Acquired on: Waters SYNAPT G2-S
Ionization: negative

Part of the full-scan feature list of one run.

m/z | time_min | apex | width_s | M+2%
290.893 | 0.19 | 7.4e2 | 12 | -
602.828 | 0.56 | 7.6e2 | 9 | -
518.868 | 0.59 | 8.8e2 | 38 | -
102.957 | 0.67 | 2.5e3 | 8 | -
184.877 | 0.69 | 5.8e3 | 7 | -
162.839 | 0.69 | 3.5e3 | 3 | -
220.853 | 0.69 | 3.3e3 | 5 | -
160.842 | 0.69 | 3.0e3 | 3 | -
186.874 | 0.69 | 2.6e3 | 5 | -
222.850 | 0.69 | 2.0e3 | 6 | -
219.845 | 0.69 | 1.8e3 | 4 | -
164.927 | 0.69 | 1.4e3 | 8 | -
92.928 | 0.69 | 1.1e3 | 4 | -
262.854 | 0.69 | 9.5e2 | 9 | -
166.866 | 0.69 | 9.2e2 | 8 | -
154.899 | 0.69 | 8.2e2 | 4 | -
94.926 | 0.69 | 7.5e2 | 4 | -
279.856 | 0.71 | 1.2e3 | 7 | -
156.896 | 0.71 | 7.7e2 | 6 | -
377.085 | 0.79 | 4.9e3 | 5 | 41
466.852 | 0.79 | 9.3e2 | 5 | -
404.103 | 0.79 | 9.2e2 | 3 | -
441.032 | 0.79 | 9.0e2 | 5 | -
341.108 | 0.80 | 6.9e4 | 4 | 3
409.095 | 0.80 | 4.0e3 | 4 | -
387.114 | 0.80 | 3.6e3 | 5 | -
179.056 | 0.80 | 3.1e3 | 4 | -
455.100 | 0.80 | 9.8e2 | 4 | -
545.070 | 0.80 | 9.4e2 | 4 | -
450.883 | 0.80 | 7.4e2 | 6 | -
150.916 | 0.84 | 2.4e3 | 8 | -
339.868 | 0.85 | 4.4e3 | 5 | -
244.887 | 0.85 | 3.3e3 | 6 | -
243.880 | 0.85 | 2.9e3 | 4 | -
232.925 | 0.85 | 2.3e3 | 7 | -
322.865 | 0.85 | 2.1e3 | 6 | -
272.883 | 0.85 | 1.7e3 | 6 | -
226.878 | 0.85 | 1.5e3 | 4 | -
228.893 | 0.85 | 1.3e3 | 8 | -
290.894 | 0.85 | 1.3e3 | 5 | -
321.857 | 0.85 | 1.2e3 | 5 | -
240.870 | 0.85 | 9.6e2 | 8 | -
237.871 | 0.85 | 8.1e2 | 7 | -
238.870 | 0.85 | 7.6e2 | 6 | -
199.071 | 0.87 | 1.3e3 | 6 | -
131.083 | 0.87 | 1.2e3 | 4 | -
290.949 | 0.87 | 8.9e2 | 10 | -
154.062 | 0.87 | 7.3e2 | 6 | -
248.960 | 0.89 | 2.8e4 | 5 | -
316.947 | 0.89 | 2.3e4 | 5 | -
112.986 | 0.89 | 2.3e4 | 4 | 4
384.934 | 0.89 | 1.5e4 | 5 | -
452.922 | 0.89 | 1.2e4 | 6 | -
180.973 | 0.89 | 9.4e3 | 5 | -
520.908 | 0.89 | 7.9e3 | 6 | -
588.895 | 0.89 | 7.2e3 | 6 | -
604.869 | 0.89 | 5.6e3 | 4 | -
468.895 | 0.89 | 4.8e3 | 6 | -
536.882 | 0.89 | 4.7e3 | 5 | -
400.909 | 0.89 | 3.9e3 | 4 | -
656.882 | 0.89 | 3.5e3 | 6 | -
672.856 | 0.89 | 3.1e3 | 5 | -
332.921 | 0.89 | 2.9e3 | 4 | -
724.868 | 0.89 | 1.7e3 | 4 | -
394.890 | 0.89 | 1.4e3 | 14 | -
306.919 | 0.89 | 1.3e3 | 5 | -
374.907 | 0.89 | 1.2e3 | 11 | -
426.923 | 0.89 | 9.5e2 | 12 | -
442.894 | 0.89 | 9.4e2 | 9 | -
510.881 | 0.89 | 9.3e2 | 6 | -
326.903 | 0.91 | 1.3e3 | 14 | -
258.915 | 0.91 | 9.3e2 | 9 | -
174.956 | 0.92 | 1.8e4 | 6 | -
304.914 | 0.92 | 6.2e3 | 7 | -
242.944 | 0.92 | 4.8e3 | 8 | -
130.966 | 0.92 | 4.8e3 | 7 | -
288.936 | 0.92 | 2.4e3 | 4 | -
146.962 | 0.92 | 2.3e3 | 6 | -
158.979 | 0.92 | 2.0e3 | 4 | -
208.961 | 0.92 | 1.8e3 | 7 | -
320.886 | 0.92 | 1.7e3 | 7 | -
440.887 | 0.92 | 1.5e3 | 4 | -
444.865 | 0.92 | 1.3e3 | 8 | -
190.928 | 0.92 | 1.2e3 | 13 | -
528.823 | 0.92 | 1.1e3 | 4 | -
308.888 | 0.92 | 1.0e3 | 7 | -
224.939 | 0.92 | 9.9e2 | 8 | -
194.906 | 0.95 | 3.7e3 | 8 | -
150.916 | 0.95 | 2.4e3 | 8 | -
166.911 | 0.95 | 2.3e3 | 9 | -
240.910 | 0.95 | 1.9e3 | 8 | -
324.863 | 0.95 | 1.6e3 | 10 | -
460.838 | 0.95 | 1.5e3 | 5 | -
392.849 | 0.95 | 1.5e3 | 5 | -
148.900 | 0.95 | 1.5e3 | 10 | -
146.939 | 0.95 | 9.9e2 | 8 | -
512.852 | 0.95 | 9.4e2 | 6 | -
508.874 | 0.95 | 8.7e2 | 5 | -
596.809 | 0.95 | 8.4e2 | 6 | -
492.809 | 0.95 | 7.4e2 | 5 | -
